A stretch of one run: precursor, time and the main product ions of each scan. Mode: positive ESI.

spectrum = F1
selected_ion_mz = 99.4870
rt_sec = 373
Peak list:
* 97.9798/10
* 97.0049/23
* 96.9841/100
* 92.9267/10
* 89.9756/10
* 87.9817/14
$$$$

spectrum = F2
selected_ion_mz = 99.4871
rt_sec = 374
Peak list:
* 97.9692/15
* 96.9845/100
* 88.9800/10
* 78.9753/13
$$$$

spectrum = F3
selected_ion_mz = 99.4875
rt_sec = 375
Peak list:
* 97.9810/34
* 97.0197/3
* 96.9856/100
* 87.9795/31
$$$$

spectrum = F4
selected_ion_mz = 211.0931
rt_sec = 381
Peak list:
* 211.0928/100
* 183.1033/13
* 172.0161/4
* 166.0802/6
* 155.1170/8
* 127.0316/5
* 97.0186/4
* 87.0777/7
* 86.0743/11
* 83.0722/6
$$$$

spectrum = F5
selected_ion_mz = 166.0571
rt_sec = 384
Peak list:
* 166.0558/100
* 149.0410/11
* 139.0587/7
* 126.0470/6
* 125.0392/20
* 124.0551/78
* 124.0249/6
* 123.0562/7
* 111.0643/6
* 84.0427/6
$$$$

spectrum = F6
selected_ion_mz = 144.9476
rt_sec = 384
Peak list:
* 144.9459/18
* 137.9983/10
* 128.0192/10
* 121.9378/100
* 121.9079/5
* 117.9337/7
* 103.0214/8
* 100.0870/9
* 85.0174/6
$$$$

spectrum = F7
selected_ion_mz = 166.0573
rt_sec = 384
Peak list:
* 166.0571/72
* 149.0787/6
* 149.0338/7
* 137.0760/5
* 125.0474/15
* 124.0571/100
* 124.0326/6
* 123.0625/8
* 120.0530/9
* 80.9289/8
$$$$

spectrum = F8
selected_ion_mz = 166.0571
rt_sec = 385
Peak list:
* 166.0583/100
* 125.0511/13
* 124.9911/8
* 124.0588/68
* 124.0062/9
* 123.0631/8
* 122.9314/7
* 107.0355/7
* 98.0222/6
* 84.9377/12
$$$$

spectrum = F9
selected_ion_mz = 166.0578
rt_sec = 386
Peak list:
* 166.0555/100
* 151.0096/10
* 126.0563/14
* 125.0484/11
* 124.0563/96
* 123.0638/10
* 120.0478/15
* 109.0109/11
* 107.0356/21
* 84.0184/10
$$$$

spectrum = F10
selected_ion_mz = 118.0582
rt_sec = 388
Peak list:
* 118.0587/100
* 115.9386/6
* 114.8924/4
* 112.9331/4
* 94.9212/11
* 76.9157/14
$$$$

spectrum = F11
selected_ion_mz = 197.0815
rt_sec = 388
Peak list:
* 197.0815/100
* 169.0900/9
* 154.9443/9
* 154.0372/16
* 133.9427/9
* 127.0640/8
* 126.9282/8
* 114.9321/9
* 98.0371/8
* 82.0080/8
$$$$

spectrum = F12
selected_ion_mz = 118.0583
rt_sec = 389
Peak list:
* 118.0581/100
* 104.9169/6
* 96.9179/5
* 94.9713/6
* 94.9209/13
* 77.9134/5
* 76.9183/15
* 75.9029/8
$$$$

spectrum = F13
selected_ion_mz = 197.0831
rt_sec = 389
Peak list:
* 197.0838/100
* 191.0168/7
* 154.9209/7
* 154.0360/11
* 153.1255/8
* 138.0351/7
* 132.0614/7
* 124.0841/15
* 100.0496/8
* 98.0367/14
$$$$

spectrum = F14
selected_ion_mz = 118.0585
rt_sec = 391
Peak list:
* 118.0588/100
* 112.9250/6
* 105.9915/5
* 104.9086/6
* 94.9192/16
* 85.9269/6
* 76.9135/13
* 75.9307/4
$$$$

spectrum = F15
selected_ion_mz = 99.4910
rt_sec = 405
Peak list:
* 97.9857/23
* 97.0990/15
* 96.9886/100
* 87.9852/32
* 78.9792/5
* 74.9207/6
$$$$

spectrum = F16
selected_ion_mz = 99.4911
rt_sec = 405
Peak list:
* 97.9833/8
* 96.9886/100
* 94.9227/7
* 87.9855/36
* 78.9833/15
* 74.9214/7
$$$$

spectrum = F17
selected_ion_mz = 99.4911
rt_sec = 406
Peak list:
* 97.9868/20
* 97.1085/10
* 96.9882/100
* 94.9205/4
* 92.9257/6
* 87.9871/10
$$$$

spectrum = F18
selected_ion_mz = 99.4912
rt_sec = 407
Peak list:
* 97.9861/6
* 96.9896/100
* 93.9353/9
* 88.9866/29
* 87.9861/32
* 83.9733/14
* 74.9207/8
$$$$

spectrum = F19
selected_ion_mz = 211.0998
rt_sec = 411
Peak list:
* 211.1023/100
* 184.1161/8
* 183.1163/13
* 168.0403/8
* 151.0056/4
* 133.9379/4
* 97.0468/6
* 94.0446/5
* 86.0781/30
* 83.0682/6
$$$$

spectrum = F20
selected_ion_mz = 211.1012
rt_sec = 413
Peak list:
* 211.1000/100
* 192.0921/9
* 183.1073/8
* 154.0569/9
* 151.0351/6
* 138.1004/10
* 138.0836/8
* 129.0442/7
* 98.0377/6
* 86.0763/11
$$$$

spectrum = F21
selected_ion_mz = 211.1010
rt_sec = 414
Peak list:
* 211.1026/100
* 209.0920/11
* 177.0397/6
* 168.0415/6
* 155.1199/6
* 141.0777/9
* 114.0654/8
* 98.0344/18
* 87.0814/6
* 86.0776/8
$$$$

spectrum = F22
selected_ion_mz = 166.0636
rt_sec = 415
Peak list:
* 166.0627/100
* 148.0585/5
* 135.9397/5
* 125.0684/10
* 125.0505/6
* 124.0597/74
* 121.0504/6
* 120.0533/8
* 116.9444/8
* 109.0529/6
$$$$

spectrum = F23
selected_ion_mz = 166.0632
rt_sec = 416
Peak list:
* 166.0635/100
* 139.1022/6
* 135.0657/4
* 125.0596/20
* 124.0601/65
* 120.0525/7
* 102.9534/6
* 102.9274/4
* 84.0275/5
* 82.0491/5
$$$$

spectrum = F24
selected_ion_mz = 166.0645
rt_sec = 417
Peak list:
* 166.0629/97
* 149.0898/6
* 125.0554/19
* 124.0632/100
* 124.0429/8
* 124.0121/6
* 120.0586/11
* 107.0350/7
* 93.0521/7
* 84.0254/7
$$$$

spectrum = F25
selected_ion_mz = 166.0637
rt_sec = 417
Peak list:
* 166.0655/68
* 149.0520/9
* 148.0600/7
* 148.0363/6
* 139.0869/7
* 130.9943/6
* 125.0440/7
* 124.0614/100
* 124.0393/7
* 120.0589/8
$$$$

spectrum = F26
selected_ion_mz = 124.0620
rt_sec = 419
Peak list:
* 124.0618/100
* 106.0530/5
* 102.9344/1
* 84.0310/2
* 83.0509/4
$$$$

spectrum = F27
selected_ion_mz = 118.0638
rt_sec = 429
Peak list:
* 118.0645/100
* 112.9348/5
* 104.9262/6
* 96.9962/6
* 95.9294/3
* 94.9243/3
* 93.9398/3
* 76.9196/16
$$$$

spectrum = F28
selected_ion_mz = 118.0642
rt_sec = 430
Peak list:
* 118.0637/100
* 112.9298/3
* 94.9262/17
* 87.9824/3
* 76.9179/17
$$$$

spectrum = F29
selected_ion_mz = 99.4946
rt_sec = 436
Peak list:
* 97.9884/29
* 96.9916/100
* 92.9313/6
* 87.9889/38
* 74.9234/8
$$$$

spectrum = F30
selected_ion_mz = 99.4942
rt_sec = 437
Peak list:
* 97.9555/8
* 97.1364/13
* 96.9930/100
* 96.9529/10
* 96.9384/10
* 92.9847/22
* 88.9840/25
* 79.9825/22
$$$$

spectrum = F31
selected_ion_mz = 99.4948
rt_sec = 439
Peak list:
* 97.9906/11
* 96.9931/100
* 88.9860/24
* 87.9925/17
$$$$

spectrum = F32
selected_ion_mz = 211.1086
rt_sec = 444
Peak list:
* 211.1096/100
* 183.1143/5
* 168.0469/8
* 156.0421/11
* 151.0203/5
* 150.0413/9
* 138.1030/5
* 127.0293/5
* 114.0905/5
* 86.0816/5
$$$$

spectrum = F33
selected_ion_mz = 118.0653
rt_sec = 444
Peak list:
* 118.0655/100
* 115.9387/5
* 112.9315/6
* 105.9996/6
* 94.9265/16
* 78.9144/6
* 76.9201/14
* 75.9358/4
$$$$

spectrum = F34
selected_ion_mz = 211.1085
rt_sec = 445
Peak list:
* 211.1059/100
* 184.1011/5
* 183.1158/11
* 151.0082/4
* 150.0807/4
* 114.0736/5
* 108.0530/4
* 98.0448/8
* 92.0214/7
* 86.0818/10
$$$$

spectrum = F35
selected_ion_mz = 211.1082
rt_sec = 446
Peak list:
* 211.1066/100
* 173.0724/6
* 168.0459/6
* 167.1250/5
* 151.0749/7
* 140.0738/10
* 138.1065/9
* 124.0677/5
* 86.0810/8
* 83.0710/6
$$$$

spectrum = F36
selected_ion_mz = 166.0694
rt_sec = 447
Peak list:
* 166.0679/100
* 149.0485/11
* 148.0645/12
* 126.0644/5
* 125.0555/14
* 124.0654/69
* 124.0468/9
* 122.0582/6
* 109.0562/5
* 83.0427/7
$$$$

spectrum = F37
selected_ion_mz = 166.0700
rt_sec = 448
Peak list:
* 166.0689/85
* 139.0442/7
* 125.0517/9
* 124.0660/100
* 120.0616/15
* 109.0586/7
* 107.0413/6
* 94.0343/6
* 92.9318/6
* 83.0463/13
$$$$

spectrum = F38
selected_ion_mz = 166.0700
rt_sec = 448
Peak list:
* 166.0709/95
* 149.0486/5
* 148.0714/5
* 141.9572/6
* 125.0655/14
* 125.0485/9
* 124.0659/100
* 123.0687/5
* 84.0334/9
* 83.0487/7
$$$$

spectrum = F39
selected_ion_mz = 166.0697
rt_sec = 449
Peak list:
* 166.0719/100
* 148.0612/5
* 139.0514/4
* 126.0459/6
* 125.0650/7
* 125.0466/5
* 124.0665/82
* 103.0431/4
* 84.0323/10
* 83.0467/7
$$$$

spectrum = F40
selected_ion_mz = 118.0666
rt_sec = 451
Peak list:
* 118.0673/100
* 112.9279/4
* 107.0015/9
* 105.9915/8
* 104.9246/19
* 94.9261/16
* 93.9413/12
* 76.9215/7
$$$$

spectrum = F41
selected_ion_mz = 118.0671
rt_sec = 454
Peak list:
* 118.0683/100
* 114.9374/5
* 94.9291/12
* 93.9429/7
* 76.9222/12
$$$$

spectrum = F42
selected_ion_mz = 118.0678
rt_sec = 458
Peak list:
* 118.0671/100
* 113.0008/3
* 109.9553/5
* 106.0001/6
* 104.9232/3
* 94.9261/7
* 83.0589/4
* 76.9232/3
$$$$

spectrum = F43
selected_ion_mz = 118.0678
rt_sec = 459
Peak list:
* 118.0678/100
* 104.9217/11
* 100.0992/11
* 95.9246/8
* 94.9297/8
* 76.9208/14
$$$$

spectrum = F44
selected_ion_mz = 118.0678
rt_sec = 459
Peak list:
* 118.0681/100
* 114.9586/4
* 112.9288/10
* 105.9984/8
* 97.0040/7
* 94.9294/12
* 76.9229/12
$$$$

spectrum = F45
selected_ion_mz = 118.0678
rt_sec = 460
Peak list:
* 118.0670/100
* 116.0091/9
* 115.9786/4
* 112.9359/7
* 105.9971/11
* 104.9222/8
* 96.9272/7
* 94.9281/7
* 76.9230/6
$$$$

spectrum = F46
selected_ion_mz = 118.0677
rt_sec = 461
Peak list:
* 118.0680/100
* 115.9464/6
* 112.9266/4
* 94.9258/7
* 93.9450/5
* 93.9324/5
* 76.9213/8
$$$$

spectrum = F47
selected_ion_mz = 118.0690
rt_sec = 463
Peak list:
* 118.0680/100
* 100.0243/5
* 96.9933/7
* 94.9290/11
* 78.9850/5
* 74.9256/3
$$$$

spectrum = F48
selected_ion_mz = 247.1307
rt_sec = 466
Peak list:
* 247.1304/8
* 233.8245/8
* 228.2040/8
* 207.1016/10
* 199.9553/11
* 189.0823/15
* 165.0826/9
* 148.0638/17
* 125.0707/20
* 124.0686/100
$$$$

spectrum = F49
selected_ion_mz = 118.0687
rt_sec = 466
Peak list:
* 118.0702/100
* 104.9264/4
* 94.9302/11
* 76.9250/7
$$$$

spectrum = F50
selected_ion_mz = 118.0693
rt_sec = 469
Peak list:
* 118.0690/100
* 94.9283/5
* 76.9231/21
$$$$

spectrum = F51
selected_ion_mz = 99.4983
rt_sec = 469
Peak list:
* 96.9958/100
* 88.9898/11
* 87.9892/29
$$$$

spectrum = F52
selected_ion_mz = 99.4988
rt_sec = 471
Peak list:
* 97.9952/12
* 96.9965/100
* 92.9285/7
* 88.9898/9
* 87.9916/27
* 82.0511/11
$$$$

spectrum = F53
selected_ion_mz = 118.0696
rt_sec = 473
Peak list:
* 118.0704/100
* 94.9303/8
* 78.9208/6
$$$$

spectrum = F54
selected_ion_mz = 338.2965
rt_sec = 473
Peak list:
* 338.2985/100
* 321.2672/20
* 303.2700/16
* 277.2665/13
* 240.1923/16
* 128.0813/10
* 97.0867/20
* 97.0507/20
* 85.0889/16
* 83.0726/13
$$$$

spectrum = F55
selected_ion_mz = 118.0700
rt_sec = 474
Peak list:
* 118.0707/100
* 105.9981/9
* 94.9300/6
* 76.9246/6
$$$$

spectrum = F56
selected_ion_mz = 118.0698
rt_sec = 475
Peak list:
* 118.0691/100
* 105.9960/9
* 94.9325/6
* 76.9231/5
* 75.0442/7
$$$$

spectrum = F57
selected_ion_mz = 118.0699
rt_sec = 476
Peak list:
* 118.0706/100
* 94.9300/7
* 91.9428/2
* 76.9225/17
$$$$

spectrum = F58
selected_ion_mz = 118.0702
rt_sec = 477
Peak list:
* 118.0712/100
* 94.9290/17
* 92.9337/7
* 76.9223/6
* 75.0547/6
$$$$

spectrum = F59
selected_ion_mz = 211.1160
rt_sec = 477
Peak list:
* 211.1186/100
* 183.1125/10
* 168.0642/8
* 168.0494/9
* 150.0461/16
* 119.0423/13
* 109.0210/12
* 98.0524/16
* 87.0915/14
* 81.0344/10
$$$$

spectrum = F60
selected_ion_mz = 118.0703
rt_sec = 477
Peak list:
* 118.0715/100
* 115.9435/4
* 104.9249/4
* 95.9429/5
* 94.9990/7
* 94.9291/3
* 93.9452/4
* 91.9559/4
* 76.9237/8
* 75.9155/3
$$$$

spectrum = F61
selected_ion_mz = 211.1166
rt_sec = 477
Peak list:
* 211.1180/100
* 194.0560/9
* 183.1265/13
* 173.0688/14
* 169.0661/16
* 150.0470/18
* 127.0618/10
* 114.0592/10
* 95.0692/11
* 86.0851/38
$$$$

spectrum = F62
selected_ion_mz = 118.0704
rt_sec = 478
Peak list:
* 118.0701/100
* 112.9413/11
* 104.9245/7
* 103.9028/4
* 94.9297/14
* 76.9184/4
* 75.0468/8
$$$$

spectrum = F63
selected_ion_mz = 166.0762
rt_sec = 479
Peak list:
* 166.0759/73
* 149.0395/3
* 137.0873/4
* 126.0624/3
* 125.0649/9
* 124.0702/100
* 123.0734/4
* 107.9828/3
* 107.0419/3
$$$$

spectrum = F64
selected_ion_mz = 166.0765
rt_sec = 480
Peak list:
* 166.0763/85
* 148.0675/3
* 141.9603/3
* 125.0729/13
* 124.0704/100
* 107.0432/8
* 106.0522/3
* 84.0331/3
* 82.0157/3
$$$$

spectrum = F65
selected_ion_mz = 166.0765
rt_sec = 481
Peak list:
* 166.0759/100
* 149.0524/3
* 148.0616/5
* 125.0608/12
* 124.0710/65
* 123.0759/4
* 120.0668/3
* 107.0487/5
* 84.0314/4
* 83.0493/6
$$$$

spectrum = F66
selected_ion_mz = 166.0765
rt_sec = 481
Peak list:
* 166.0772/100
* 149.0502/4
* 125.0713/10
* 125.0552/16
* 124.0718/90
* 107.0452/4
* 101.9296/4
* 84.0311/4
* 82.0349/5
* 81.0356/6
$$$$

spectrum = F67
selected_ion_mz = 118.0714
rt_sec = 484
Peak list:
* 118.0713/100
* 113.9417/8
* 106.9234/6
* 96.9336/6
* 94.9306/20
* 87.9973/6
* 77.9374/8
* 77.9119/5
* 76.9236/7
$$$$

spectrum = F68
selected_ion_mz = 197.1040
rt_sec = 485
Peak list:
* 197.1039/100
* 179.0526/9
* 169.1106/9
* 152.0639/9
* 151.9691/9
* 150.1105/13
* 140.0450/10
* 136.0688/10
* 124.0967/7
* 80.9362/9
$$$$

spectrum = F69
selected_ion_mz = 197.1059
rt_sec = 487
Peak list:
* 197.1035/100
* 166.0507/9
* 156.1495/14
* 154.0560/12
* 154.0413/8
* 125.9516/8
* 118.0548/8
* 86.0437/7
* 80.9382/8
* 80.9145/14
$$$$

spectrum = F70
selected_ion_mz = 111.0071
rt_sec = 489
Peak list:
* 111.0034/3
* 106.9983/16
* 106.0022/63
* 105.9732/5
* 100.9992/9
* 99.9365/3
* 97.9977/20
* 96.9976/100
* 88.9905/16
* 87.9941/41
$$$$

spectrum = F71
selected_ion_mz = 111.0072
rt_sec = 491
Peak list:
* 109.0043/7
* 106.9999/21
* 106.0014/80
* 99.9937/7
* 97.9952/32
* 96.9984/100
* 92.8930/3
* 87.9939/31
* 84.9839/4
* 83.9876/4
$$$$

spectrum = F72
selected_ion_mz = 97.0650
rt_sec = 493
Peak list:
* 97.0644/100
* 97.0299/22
* 96.0432/9
$$$$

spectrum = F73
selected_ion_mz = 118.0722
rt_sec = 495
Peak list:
* 118.0725/100
* 112.9384/4
* 97.0561/6
* 94.9286/7
* 76.9252/12
$$$$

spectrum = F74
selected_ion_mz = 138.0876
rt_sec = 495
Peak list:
* 138.0868/100
* 121.0420/9
* 95.0756/7
* 80.9382/6
$$$$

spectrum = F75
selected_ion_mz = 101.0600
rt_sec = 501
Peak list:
* 101.0597/100
* 99.0002/15
* 97.9971/10
* 88.9904/13
* 76.9261/14
$$$$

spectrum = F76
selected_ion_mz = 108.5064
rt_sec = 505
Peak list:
* 93.0336/29
* 91.0449/68
* 87.9956/66
* 87.0000/100
$$$$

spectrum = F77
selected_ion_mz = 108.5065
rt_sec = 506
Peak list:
* 100.0066/61
* 97.9974/100
$$$$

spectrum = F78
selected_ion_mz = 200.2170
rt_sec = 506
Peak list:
* 200.2174/100
* 163.0683/8
* 154.1484/12
* 133.9596/10
* 132.9527/9
* 117.9971/12
* 86.0862/10
$$$$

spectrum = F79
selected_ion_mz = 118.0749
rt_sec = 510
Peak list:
* 118.0747/100
* 78.9229/6
* 76.9201/5
$$$$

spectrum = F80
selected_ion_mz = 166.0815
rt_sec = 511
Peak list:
* 166.0825/100
* 148.0743/7
* 139.0824/3
* 125.0619/12
* 124.0744/84
* 123.0808/4
* 123.0599/2
* 120.0691/2
* 84.0382/5
* 83.0508/2
$$$$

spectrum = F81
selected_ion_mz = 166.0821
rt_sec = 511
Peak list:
* 166.0826/100
* 148.0789/3
* 137.0848/3
* 125.0655/7
* 125.0357/3
* 124.0756/68
* 123.0789/3
* 107.0495/2
* 84.0376/2
* 83.0469/4
$$$$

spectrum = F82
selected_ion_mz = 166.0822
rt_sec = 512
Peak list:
* 166.0818/89
* 149.0549/6
* 148.0739/15
* 125.0686/7
* 124.0748/100
* 120.0715/4
* 120.0412/2
* 83.0520/6
* 80.9258/2
$$$$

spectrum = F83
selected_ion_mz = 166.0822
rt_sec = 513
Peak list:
* 166.0826/100
* 148.0759/7
* 126.0775/4
* 125.0692/5
* 125.0570/6
* 124.0755/92
* 122.0769/4
* 120.0698/9
* 107.0478/5
* 84.0332/5
$$$$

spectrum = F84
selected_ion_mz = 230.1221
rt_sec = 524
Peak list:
* 230.1203/100
* 228.0928/10
* 190.8856/11
* 189.0876/6
* 184.8737/18
* 181.0894/11
* 165.9505/9
* 149.0698/6
* 90.9727/6
* 84.0741/7
$$$$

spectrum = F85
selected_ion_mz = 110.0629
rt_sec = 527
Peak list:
* 110.0613/100
* 106.0067/23
* 101.1003/2
* 98.1001/3
* 97.9975/11
* 97.0017/48
* 88.9948/4
* 87.9930/7
$$$$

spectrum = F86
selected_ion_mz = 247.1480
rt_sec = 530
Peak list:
* 206.1168/9
* 206.0420/5
* 189.1145/4
* 165.1026/12
* 148.0780/5
* 125.0818/15
* 124.1252/5
* 124.0778/100
* 107.9564/7
* 80.9419/16
$$$$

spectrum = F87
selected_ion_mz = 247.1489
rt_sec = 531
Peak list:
* 247.1505/21
* 206.1305/8
* 175.0692/8
* 165.1044/9
* 153.9647/9
* 148.0749/16
* 136.0606/7
* 124.0774/100
* 107.9576/8
* 87.0492/7
$$$$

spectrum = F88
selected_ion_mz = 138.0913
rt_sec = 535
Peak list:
* 138.0926/100
* 123.0574/8
* 119.0523/6
* 110.0603/11
* 98.0877/8
* 97.0616/10
* 96.0338/8
* 95.0558/19
* 93.0365/6
$$$$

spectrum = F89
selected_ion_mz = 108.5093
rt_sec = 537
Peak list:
* 97.0029/100
* 82.0572/90
$$$$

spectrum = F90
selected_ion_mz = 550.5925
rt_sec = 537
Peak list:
* 550.5908/100
* 548.5713/1
* 448.7919/1
* 309.2823/1
* 299.3345/2
* 298.3257/13
* 298.2619/1
* 296.3177/1
* 175.1050/1
* 82.9398/1
$$$$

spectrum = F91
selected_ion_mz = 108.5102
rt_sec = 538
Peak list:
* 99.5057/100
$$$$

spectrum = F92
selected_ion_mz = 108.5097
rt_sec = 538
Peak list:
* 97.0038/92
* 93.0346/100
$$$$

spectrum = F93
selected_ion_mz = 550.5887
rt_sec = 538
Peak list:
* 550.5898/100
* 455.8605/1
* 377.0903/1
* 299.3357/2
* 298.3260/15
* 296.3089/1
* 211.0859/1
* 196.8589/1
* 80.9417/1
$$$$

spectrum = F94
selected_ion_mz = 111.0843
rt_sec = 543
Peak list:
* 111.0851/100
* 109.0080/8
* 106.0076/39
* 98.0008/9
* 97.0030/56
* 88.9970/21
* 87.9992/50
$$$$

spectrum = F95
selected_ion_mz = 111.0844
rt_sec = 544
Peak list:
* 111.0845/100
* 109.0125/8
* 107.0027/11
* 106.0121/14
* 99.0049/9
* 97.0026/49
* 93.9894/7
* 88.9980/7
* 88.0000/13
$$$$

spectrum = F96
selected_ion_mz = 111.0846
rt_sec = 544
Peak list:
* 111.0839/100
* 107.0023/5
* 106.0078/24
* 98.0009/14
* 97.0036/28
* 92.9952/7
* 87.9979/8
$$$$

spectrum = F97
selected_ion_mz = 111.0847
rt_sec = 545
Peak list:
* 111.0853/100
* 107.0084/5
* 106.0089/38
* 97.0044/24
* 94.8798/4
* 93.8608/6
* 93.0354/4
* 88.9947/6
* 87.9998/29
$$$$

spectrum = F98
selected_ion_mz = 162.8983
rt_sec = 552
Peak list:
* 148.0812/57
* 147.0847/29
* 144.8389/44
* 132.9736/44
* 123.0696/38
* 122.0730/25
* 121.0692/100
* 112.0560/43
* 110.9546/59
* 94.0585/46
$$$$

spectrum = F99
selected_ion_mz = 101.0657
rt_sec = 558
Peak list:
* 101.0665/100
* 98.0025/6
$$$$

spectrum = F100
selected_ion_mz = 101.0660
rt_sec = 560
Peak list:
* 101.1013/14
* 101.0666/100
* 101.0474/13
* 100.0875/10
* 100.0709/5
$$$$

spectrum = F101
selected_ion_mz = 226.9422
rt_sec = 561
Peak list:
* 199.0877/14
* 189.0872/11
* 179.9694/10
* 167.1696/14
* 163.9599/9
* 161.9516/9
* 141.9955/9
* 140.9916/19
* 90.9723/100
* 81.0664/11
$$$$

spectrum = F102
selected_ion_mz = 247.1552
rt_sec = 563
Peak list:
* 230.1352/5
* 222.9749/5
* 187.0099/5
* 165.0987/12
* 163.0847/5
* 162.0979/5
* 159.0940/5
* 148.0847/5
* 124.0802/100
* 80.9446/6
$$$$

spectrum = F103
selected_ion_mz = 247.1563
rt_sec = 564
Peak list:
* 213.0925/7
* 206.1279/7
* 174.0162/7
* 148.0762/19
* 145.0700/7
* 135.9601/8
* 125.0913/9
* 124.0813/100
* 120.9746/7
* 80.9438/13
$$$$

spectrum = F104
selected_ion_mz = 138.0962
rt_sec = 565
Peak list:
* 138.0974/100
* 109.0763/7
* 100.0863/7
* 97.0714/13
* 96.0564/5
$$$$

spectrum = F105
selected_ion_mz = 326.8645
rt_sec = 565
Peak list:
* 303.9025/12
* 261.8850/12
* 208.9091/15
* 162.9001/13
* 159.0938/11
* 158.9514/15
* 143.0813/15
* 128.9408/11
* 91.9717/11
* 90.9727/100
$$$$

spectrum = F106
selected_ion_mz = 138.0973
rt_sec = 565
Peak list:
* 138.0950/100
* 122.0664/11
* 121.0733/18
* 120.0571/9
* 97.0746/14
* 95.0569/10
$$$$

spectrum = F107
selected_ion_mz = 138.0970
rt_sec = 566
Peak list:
* 138.0957/100
* 121.0693/2
* 120.0432/6
* 110.0673/4
* 97.0715/13
* 96.0779/5
* 81.0549/4
* 80.9434/8
$$$$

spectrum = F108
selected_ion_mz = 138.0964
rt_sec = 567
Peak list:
* 138.0979/100
* 121.0716/8
* 116.0772/8
* 111.0943/5
* 109.0722/4
* 97.0723/6
* 96.0742/3
* 80.0485/6
$$$$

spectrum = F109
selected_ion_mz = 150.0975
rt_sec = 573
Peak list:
* 150.0965/100
* 148.0800/9
* 136.0960/26
* 133.0655/15
* 122.0936/9
* 110.0721/26
* 109.0751/9
* 109.0559/10
* 96.0649/11
* 80.9442/17
$$$$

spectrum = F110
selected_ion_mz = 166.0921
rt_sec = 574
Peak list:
* 166.0931/93
* 148.0819/4
* 135.0866/3
* 126.0574/3
* 125.0832/15
* 125.0683/13
* 124.0827/100
* 121.0733/7
* 110.0783/2
* 84.0417/12
$$$$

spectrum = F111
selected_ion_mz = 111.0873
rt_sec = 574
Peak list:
* 111.0894/100
* 106.0165/9
* 97.0030/11
* 89.0015/6
* 78.9968/6
$$$$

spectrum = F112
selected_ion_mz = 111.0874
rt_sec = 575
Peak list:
* 111.0885/100
* 109.0166/8
* 106.0108/15
* 97.0061/15
* 88.0734/9
* 87.9946/7
$$$$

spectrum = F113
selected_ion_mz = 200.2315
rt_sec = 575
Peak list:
* 200.2319/100
* 185.0977/7
* 184.1267/7
* 161.1099/16
* 123.0118/5
* 87.9713/7
* 85.0920/7
* 82.9403/5
$$$$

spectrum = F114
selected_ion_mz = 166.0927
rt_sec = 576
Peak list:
* 166.0927/72
* 149.0808/3
* 148.0836/11
* 147.0924/3
* 138.0632/3
* 126.0924/4
* 125.0832/12
* 124.0819/100
* 85.0314/5
* 84.0434/4
$$$$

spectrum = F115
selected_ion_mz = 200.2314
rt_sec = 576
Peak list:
* 200.2328/100
* 197.9918/8
* 182.0884/9
* 158.0405/12
* 157.1805/5
* 145.0731/9
* 83.0834/8
$$$$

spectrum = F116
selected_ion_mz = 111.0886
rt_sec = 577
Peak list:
* 111.0868/100
* 109.0747/5
* 106.0109/20
* 98.0064/10
* 97.0062/13
* 96.0205/6
* 88.0016/8
* 84.0506/5
$$$$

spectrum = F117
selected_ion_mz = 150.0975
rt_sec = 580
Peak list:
* 150.0981/100
* 123.0741/9
* 111.0605/9
* 110.0809/16
* 110.0633/15
* 109.0698/20
* 108.0719/10
* 80.9478/9
$$$$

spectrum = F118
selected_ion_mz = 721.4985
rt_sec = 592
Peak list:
* 686.4307/15
* 685.4275/100
* 664.4514/5
* 663.4471/21
* 607.3818/7
* 496.2643/5
* 495.2588/27
* 439.1964/13
* 383.1338/6
* 327.0755/14
$$$$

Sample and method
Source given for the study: Escherichia coli
Mass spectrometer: maXis 4G
Study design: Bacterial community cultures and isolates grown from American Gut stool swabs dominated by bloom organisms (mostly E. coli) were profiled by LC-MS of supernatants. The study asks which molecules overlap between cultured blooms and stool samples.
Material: culture supernatant
Extract: solid-phase extraction, methanol eluate
Medium: tryptic soy broth
Study: AMG Bloom Attack
